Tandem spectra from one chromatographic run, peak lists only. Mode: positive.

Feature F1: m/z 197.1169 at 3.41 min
105.070 55
107.086 46
109.065 14
109.101 99
113.060 5
119.086 12
123.080 5
123.117 14
127.075 6
133.101 100
137.096 8
151.112 28
161.096 8
161.132 5
163.041 24
172.046 25
179.071 4
179.106 16
185.054 6
197.117 13

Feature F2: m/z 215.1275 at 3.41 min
105.070 11
107.086 28
109.101 57
123.117 8
133.101 100
151.112 42
215.126 5

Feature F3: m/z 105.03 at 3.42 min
103.054 3
105.034 100

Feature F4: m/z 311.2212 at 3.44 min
105.070 8
107.086 13
109.101 13
119.086 8
121.101 9
123.081 15
125.060 7
125.096 100
127.075 8
127.112 14
133.101 10
147.117 8
149.060 9
149.096 9
151.112 9
155.107 11
163.112 10
165.127 8
181.122 14
189.127 11
275.200 14
293.211 9

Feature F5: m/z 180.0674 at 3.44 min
105.034 100
106.037 4
115.007 6
133.017 22
151.028 10

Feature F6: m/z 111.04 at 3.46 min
100.235 100
104.746 91

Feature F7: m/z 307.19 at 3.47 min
105.070 3
107.086 5
109.065 3
119.085 4
121.065 4
123.080 5
125.096 3
133.101 4
135.080 4
137.096 5
149.096 4
151.074 4
163.076 5
163.111 6
165.090 4
173.096 4
187.111 4
191.106 3
261.184 4
271.168 6
289.179 14
307.187 100

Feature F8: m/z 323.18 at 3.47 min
135.081 6
179.001 23
197.012 100
215.022 30
237.043 6
281.116 7
287.164 5
295.085 31
305.173 5
313.095 10
323.183 21

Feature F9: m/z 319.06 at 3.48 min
105.034 12
220.992 18
243.013 20
261.023 100

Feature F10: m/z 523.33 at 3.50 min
102.068 38
123.081 4
124.081 20
127.112 4
131.070 5
133.086 100
134.089 6
163.111 5
177.112 31
221.137 4

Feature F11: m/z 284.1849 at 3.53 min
105.034 41
106.037 6
163.075 100
197.012 14
244.064 6
261.021 6

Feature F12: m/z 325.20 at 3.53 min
107.086 37
109.065 35
109.102 37
119.086 26
121.101 27
123.080 43
125.096 34
133.101 26
135.080 33
137.096 40
139.075 34
149.095 41
151.075 28
153.091 39
163.111 44
165.090 35
191.106 26
261.184 30
271.168 33
289.179 100
307.190 46
325.199 60

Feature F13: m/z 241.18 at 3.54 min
105.034 100
106.037 65
107.040 38
107.086 4
109.101 4
121.101 6
163.075 45
164.078 37
165.081 86
194.943 8
217.959 5
223.169 6

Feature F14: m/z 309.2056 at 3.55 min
105.034 17
107.086 11
109.065 10
119.085 9
123.081 13
125.096 10
127.112 14
135.080 7
137.096 9
147.117 8
155.106 8
163.111 13
165.091 9
187.111 7
193.122 8
205.122 46
211.018 7
223.132 20
229.028 14
273.184 16
291.194 37
309.202 100

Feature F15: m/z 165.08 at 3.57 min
105.034 73
106.037 76
107.040 90
116.966 6
118.963 8
141.978 56
165.081 100

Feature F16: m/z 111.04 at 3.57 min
111.044 47
111.081 100

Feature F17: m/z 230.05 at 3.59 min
109.101 12
110.105 21
130.979 100
146.974 32
148.989 92
164.984 10
174.120 7
187.005 22
189.021 8
205.016 68
207.031 86

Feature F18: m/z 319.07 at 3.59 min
105.034 15
220.992 23
243.013 18
261.023 100
275.039 26
301.054 15
319.066 11

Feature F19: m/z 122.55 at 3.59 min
105.034 100
116.966 23
117.966 10

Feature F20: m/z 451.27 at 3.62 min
235.095 2
251.125 6
291.157 2
309.167 6
335.182 40
349.197 2
377.193 5
393.224 14
433.258 6
451.268 100

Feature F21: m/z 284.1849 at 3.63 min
105.034 35
106.037 16
117.091 5
163.075 100
179.002 5
197.012 27
215.023 6
244.065 5

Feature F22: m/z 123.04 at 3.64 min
105.034 100

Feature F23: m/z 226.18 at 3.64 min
100.076 8
107.086 21
109.101 7
111.081 8
114.091 6
121.101 23
123.117 5
124.112 9
125.096 5
135.117 5
138.127 7
163.148 51
173.133 14
180.174 100
181.158 16
198.185 13
208.169 8
226.180 90

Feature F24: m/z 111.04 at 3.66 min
111.044 47
111.081 100

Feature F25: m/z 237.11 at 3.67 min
105.034 100
115.075 18
163.075 62

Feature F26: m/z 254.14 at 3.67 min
105.034 54
115.075 31
150.063 5
163.075 100

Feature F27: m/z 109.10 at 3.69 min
107.086 4
109.101 100

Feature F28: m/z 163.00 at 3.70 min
105.034 100
116.966 6
139.982 54

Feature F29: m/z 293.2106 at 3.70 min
105.070 34
107.086 57
109.101 31
119.086 55
121.101 41
123.080 35
125.096 35
127.112 27
131.085 31
133.101 45
137.096 32
145.101 40
147.117 44
149.096 66
151.112 76
159.117 42
161.096 27
163.111 45
177.127 32
257.189 26
275.199 100
293.210 94

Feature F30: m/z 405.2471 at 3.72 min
107.086 21
125.096 100
135.080 7
143.107 13
153.091 13
171.101 25
189.112 97
199.132 6
217.143 43
227.127 44
245.138 45
369.227 13
387.238 28

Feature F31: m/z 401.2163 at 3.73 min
107.086 18
111.081 51
125.096 100
129.091 11
135.080 11
139.075 15
143.107 5
153.091 8
157.086 43
171.101 17
175.096 45
189.112 54
213.112 26
227.127 35
383.206 4
401.215 36

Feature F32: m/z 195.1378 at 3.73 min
105.034 4
105.070 19
107.049 5
107.086 54
109.065 6
109.101 9
111.081 16
117.070 34
119.086 10
121.065 15
121.101 27
123.117 7
131.085 33
133.101 89
135.081 12
135.117 100
149.096 5
149.132 71
151.111 15
159.117 65
177.127 47
195.138 88

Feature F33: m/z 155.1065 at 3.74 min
109.101 100
113.964 19
131.974 4
137.096 15
155.106 9

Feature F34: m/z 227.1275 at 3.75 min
107.086 16
109.101 17
111.081 4
121.101 6
123.080 7
125.060 8
125.096 49
133.101 6
135.080 8
149.132 5
151.112 6
153.054 9
153.091 5
163.112 5
167.070 5
171.101 10
173.132 4
189.112 27
191.107 4
209.116 5
209.153 7
227.127 100

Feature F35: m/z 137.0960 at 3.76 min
107.086 7
109.065 18
109.101 60
119.086 19
137.096 100

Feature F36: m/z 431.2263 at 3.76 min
105.070 4
107.086 6
123.081 42
125.096 29
141.091 11
149.060 11
150.063 10
151.075 10
153.091 5
169.085 6
171.101 8
187.096 15
189.112 32
227.127 100
243.122 9
245.138 17
413.218 10

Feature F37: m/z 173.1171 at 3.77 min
109.101 100
119.086 7
122.019 6
132.004 6
137.096 5
150.014 11
155.107 8
173.117 12

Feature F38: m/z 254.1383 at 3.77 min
105.034 20
115.076 100
163.075 35

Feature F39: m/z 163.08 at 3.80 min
105.034 41
116.966 23
139.982 100

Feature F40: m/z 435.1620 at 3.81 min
107.086 1
125.096 1
235.094 2
243.084 1
293.136 2
313.127 1
319.152 1
347.109 1
377.231 1
417.224 1
417.264 1
435.162 100

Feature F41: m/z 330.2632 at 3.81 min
107.086 21
109.065 14
109.101 70
119.085 20
121.101 22
123.081 19
123.117 14
125.096 26
133.101 15
135.117 23
137.096 16
149.132 28
151.112 15
155.106 64
173.117 100
189.112 18
195.137 19
276.204 21
277.180 25
277.215 46
295.226 16
330.264 37

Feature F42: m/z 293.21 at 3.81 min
105.070 26
107.086 38
109.101 25
119.086 30
121.101 27
123.042 23
123.080 25
125.096 23
131.086 17
133.101 31
135.117 18
137.096 27
145.101 28
147.117 32
149.096 38
151.112 56
159.117 21
163.111 33
165.127 19
257.189 20
275.200 78
293.210 100

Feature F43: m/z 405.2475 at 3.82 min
107.086 21
125.096 100
135.080 7
143.107 16
153.091 13
171.101 32
189.112 87
199.133 7
217.143 35
227.127 47
245.138 44
369.227 16
387.237 32

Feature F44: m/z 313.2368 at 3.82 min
107.086 51
109.101 100
111.081 26
119.086 36
121.101 63
123.081 36
123.117 29
125.096 57
133.101 35
135.117 55
137.096 46
139.112 68
147.116 36
149.132 39
151.112 36
155.106 35
161.132 24
165.127 25
173.117 32
259.205 23
277.216 94
295.226 26

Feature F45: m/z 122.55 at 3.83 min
100.025 31
105.034 19
116.966 100
117.966 48

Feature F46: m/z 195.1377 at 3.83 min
105.034 27
105.070 19
107.049 5
107.086 61
109.065 13
109.102 13
111.081 18
117.070 35
121.065 16
121.101 39
123.117 15
131.085 35
133.101 96
135.081 16
135.117 100
149.096 6
149.132 94
151.111 21
159.117 76
177.127 56
177.164 5
195.138 98

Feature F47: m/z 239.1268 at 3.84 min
105.034 100
105.070 5
107.086 6
109.065 7
109.101 6
119.086 7
123.044 5
123.081 10
133.101 5
135.117 7
147.117 6
153.090 11
163.075 87
175.112 5
179.106 6
221.117 6
221.153 11
239.126 10

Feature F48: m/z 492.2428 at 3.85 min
105.070 12
117.070 71
119.085 7
121.065 8
129.070 8
131.085 22
133.101 37
157.101 31
165.091 7
167.107 6
175.111 100
193.122 9
213.112 14
227.127 15
231.122 6
235.132 73
245.137 6
269.137 7
283.154 6
336.185 6
439.233 6
457.243 7

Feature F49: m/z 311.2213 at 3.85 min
105.070 31
107.086 62
109.101 50
111.081 36
119.086 40
121.101 57
123.081 77
125.096 65
131.085 30
133.101 45
135.117 31
137.096 36
139.112 28
145.101 37
147.117 32
149.096 38
151.112 39
163.111 29
165.127 29
257.189 31
275.200 100
293.210 91

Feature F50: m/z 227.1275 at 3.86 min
107.086 16
109.101 21
111.081 5
121.101 6
123.081 8
125.060 27
125.096 50
127.112 4
133.101 5
135.080 7
149.132 7
151.112 28
153.054 30
153.091 6
167.070 4
171.102 9
173.131 6
189.112 32
191.142 4
209.117 6
209.153 14
227.127 100

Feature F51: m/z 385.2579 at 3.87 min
107.086 40
109.101 88
111.081 30
125.096 100
133.101 26
137.096 27
139.112 25
141.091 32
149.096 29
151.112 35
155.107 37
173.117 31
177.127 27
189.112 60
227.128 34
275.200 62
293.210 70
337.110 25
339.127 25
355.120 52
357.137 55
385.257 24

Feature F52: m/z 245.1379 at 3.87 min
107.086 19
109.101 4
125.096 100
135.080 12
143.106 5
153.091 7
171.102 16
189.112 61
227.127 9
245.137 36

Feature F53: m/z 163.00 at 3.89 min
105.034 23
116.966 23
139.982 100

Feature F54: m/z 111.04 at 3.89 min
103.297 100

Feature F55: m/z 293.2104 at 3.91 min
105.070 18
107.086 36
109.101 30
111.080 19
119.086 30
121.101 22
123.080 27
125.096 21
131.086 19
133.101 25
135.117 18
137.096 26
145.101 23
147.117 28
149.096 37
151.112 41
159.117 20
163.112 40
165.127 20
177.127 24
275.200 70
293.210 100

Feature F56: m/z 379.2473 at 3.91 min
105.070 26
107.086 46
109.065 32
109.101 28
111.080 25
119.086 24
121.101 36
125.060 25
125.096 54
127.112 65
133.101 25
141.091 33
145.101 28
147.116 26
151.112 29
153.091 46
155.107 34
159.116 25
163.112 26
209.117 100
343.226 25
379.247 77

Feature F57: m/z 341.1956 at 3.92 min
107.049 26
107.086 58
109.065 21
109.101 19
111.081 20
119.085 20
121.101 25
123.080 22
125.096 35
135.081 24
149.059 51
149.096 22
153.091 60
155.106 20
167.106 41
207.101 26
259.169 27
277.179 19
281.174 25
287.163 22
305.175 100
341.191 24

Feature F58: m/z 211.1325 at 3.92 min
105.034 15
105.070 32
107.049 21
107.086 18
111.044 20
111.081 19
113.060 12
119.086 35
121.101 17
129.070 19
131.086 25
133.101 44
147.117 42
149.060 27
149.096 14
157.101 46
170.067 38
175.112 48
175.148 26
179.072 20
193.122 100
211.133 53

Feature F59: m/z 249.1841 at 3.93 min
105.070 15
107.086 36
109.102 16
119.086 21
121.101 68
123.081 8
125.096 9
133.101 27
135.081 20
135.117 28
137.096 21
147.117 13
149.096 9
151.111 14
161.096 60
163.111 21
185.132 8
189.127 13
203.143 9
213.164 14
231.173 27
249.185 100

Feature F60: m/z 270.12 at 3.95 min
176.143 44
184.052 11
194.073 6
212.083 57
252.114 100

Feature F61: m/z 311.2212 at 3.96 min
107.086 23
109.101 40
119.086 17
121.101 15
123.080 12
125.096 32
133.101 19
137.096 16
139.112 44
149.096 18
151.112 38
155.106 26
161.096 12
163.112 31
165.127 12
177.127 21
195.138 14
223.133 13
257.189 12
275.200 42
293.210 100
311.218 16

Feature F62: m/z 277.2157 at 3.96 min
105.070 18
107.086 44
109.101 16
119.086 28
121.101 48
131.085 14
133.101 28
135.080 14
135.117 49
147.117 32
149.132 38
161.096 14
161.132 19
163.111 12
163.148 14
171.116 15
175.148 13
221.153 15
236.098 16
241.195 14
259.205 19
277.216 100

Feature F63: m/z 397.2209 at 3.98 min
107.086 20
109.101 10
125.096 100
135.080 11
143.106 6
153.091 17
171.101 27
189.112 98
209.117 7
227.127 85
245.138 24
379.209 4
397.219 32

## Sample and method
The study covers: Homo sapiens, Felis catus
Mass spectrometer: qExactive
Method: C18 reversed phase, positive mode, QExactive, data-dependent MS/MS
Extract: 70% methanol swab extract
Study: Fermentation Festival Samples GNPS
